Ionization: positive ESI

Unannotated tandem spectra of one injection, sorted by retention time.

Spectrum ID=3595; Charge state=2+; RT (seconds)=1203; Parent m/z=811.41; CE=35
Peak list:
> 308.28,"4"
> 539.30,"2"
> 666.48,"16"
> 671.64,"5"
> 679.90,"20"
> 680.51,"53"
> 681.52,"2"
> 722.91,"14"
> 723.77,"2"
> 736.73,"100"
> 737.48,"33"
> 780.34,"2"
> 788.30,"18"
> 789.05,"12"
> 793.62,"10"
> 801.93,"5"
> 994.52,"2"
> 995.49,"4"
> 1065.53,"7"
> 1066.51,"5"
> 1067.64,"2"
> 1164.51,"12"
> 1165.57,"21"
> 1166.66,"3"
> 1221.81,"5"
> 1222.62,"4"
> 1359.74,"2"

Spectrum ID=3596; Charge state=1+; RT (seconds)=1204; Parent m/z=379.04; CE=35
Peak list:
> 310.13,"40"
> 311.02,"100"

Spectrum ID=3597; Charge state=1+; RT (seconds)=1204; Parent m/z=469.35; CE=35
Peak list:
> 154.12,"9"
> 183.98,"10"
> 258.17,"6"
> 271.18,"16"
> 289.01,"34"
> 290.86,"4"
> 297.18,"11"
> 307.25,"11"
> 310.03,"15"
> 320.07,"7"
> 325.51,"42"
> 353.03,"21"
> 386.07,"5"
> 395.87,"20"
> 405.82,"18"
> 408.88,"9"
> 413.39,"23"
> 425.05,"19"
> 433.06,"23"
> 436.55,"100"
> 451.03,"58"
> 454.11,"5"
> 454.77,"23"
> 460.23,"42"

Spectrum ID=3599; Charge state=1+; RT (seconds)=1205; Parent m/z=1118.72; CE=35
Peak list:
> 953.47,"76"
> 1036.35,"100"
> 1100.54,"23"

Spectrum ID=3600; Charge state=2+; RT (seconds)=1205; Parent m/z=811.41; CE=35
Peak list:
> 308.14,"3"
> 456.15,"2"
> 665.81,"6"
> 666.51,"10"
> 671.46,"2"
> 679.80,"26"
> 680.49,"34"
> 722.65,"11"
> 723.58,"2"
> 727.76,"5"
> 728.58,"4"
> 736.60,"100"
> 737.47,"20"
> 788.16,"19"
> 788.94,"6"
> 793.42,"5"
> 794.08,"5"
> 801.79,"5"
> 994.56,"3"
> 995.50,"2"
> 1065.50,"8"
> 1066.48,"4"
> 1164.56,"16"
> 1165.58,"13"
> 1166.67,"3"
> 1221.65,"6"
> 1222.59,"5"
> 1223.66,"3"

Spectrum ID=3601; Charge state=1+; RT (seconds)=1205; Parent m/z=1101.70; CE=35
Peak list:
> 339.36,"5"
> 372.38,"2"
> 391.20,"2"
> 485.33,"20"
> 486.28,"9"
> 504.16,"4"
> 514.25,"3"
> 536.32,"2"
> 598.32,"2"
> 607.39,"11"
> 632.34,"5"
> 647.24,"30"
> 665.27,"100"
> 745.33,"3"
> 833.79,"2"
> 834.48,"2"
> 859.50,"2"
> 873.49,"2"
> 891.32,"8"
> 892.40,"7"
> 970.48,"6"
> 988.49,"5"
> 1043.46,"20"
> 1073.54,"3"
> 1083.57,"37"

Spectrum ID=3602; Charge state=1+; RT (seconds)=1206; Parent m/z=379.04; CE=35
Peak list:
> 310.03,"31"
> 310.97,"100"

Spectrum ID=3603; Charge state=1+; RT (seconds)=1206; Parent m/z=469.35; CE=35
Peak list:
> 145.25,"7"
> 205.11,"8"
> 264.14,"12"
> 303.44,"3"
> 306.99,"3"
> 316.74,"8"
> 322.03,"11"
> 333.16,"8"
> 336.88,"39"
> 343.94,"15"
> 353.08,"15"
> 356.86,"6"
> 369.25,"42"
> 371.24,"6"
> 376.92,"5"
> 378.03,"8"
> 379.31,"26"
> 384.06,"4"
> 406.12,"17"
> 410.12,"4"
> 411.54,"10"
> 412.96,"31"
> 422.47,"9"
> 426.70,"5"
> 428.13,"10"
> 441.56,"42"
> 445.84,"12"
> 451.09,"100"

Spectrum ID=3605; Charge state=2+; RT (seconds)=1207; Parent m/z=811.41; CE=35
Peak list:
> 308.21,"2"
> 666.51,"15"
> 680.24,"52"
> 680.90,"11"
> 722.77,"10"
> 723.42,"4"
> 727.75,"3"
> 736.40,"23"
> 737.02,"100"
> 737.93,"5"
> 788.38,"20"
> 789.07,"4"
> 793.29,"6"
> 794.24,"4"
> 802.20,"4"
> 994.40,"3"
> 995.49,"4"
> 1065.39,"4"
> 1066.45,"6"
> 1164.51,"9"
> 1165.53,"14"
> 1166.61,"5"
> 1221.61,"4"
> 1222.65,"7"
> 1359.84,"2"

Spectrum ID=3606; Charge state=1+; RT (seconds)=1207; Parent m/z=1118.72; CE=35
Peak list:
> 598.67,"17"
> 648.55,"14"
> 668.19,"21"
> 901.99,"23"
> 956.64,"100"
> 1029.97,"46"

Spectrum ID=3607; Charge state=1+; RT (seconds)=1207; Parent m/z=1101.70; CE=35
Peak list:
> 339.33,"5"
> 357.12,"3"
> 372.22,"2"
> 391.23,"3"
> 485.32,"16"
> 486.26,"9"
> 504.29,"3"
> 514.25,"2"
> 536.24,"4"
> 598.30,"2"
> 607.30,"12"
> 632.34,"3"
> 647.23,"31"
> 665.32,"100"
> 712.32,"2"
> 745.24,"4"
> 834.28,"3"
> 891.49,"9"
> 892.47,"8"
> 970.43,"9"
> 988.47,"5"
> 1043.46,"15"
> 1083.55,"28"

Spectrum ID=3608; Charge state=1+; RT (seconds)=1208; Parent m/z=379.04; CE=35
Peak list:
> 310.00,"30"
> 310.99,"100"
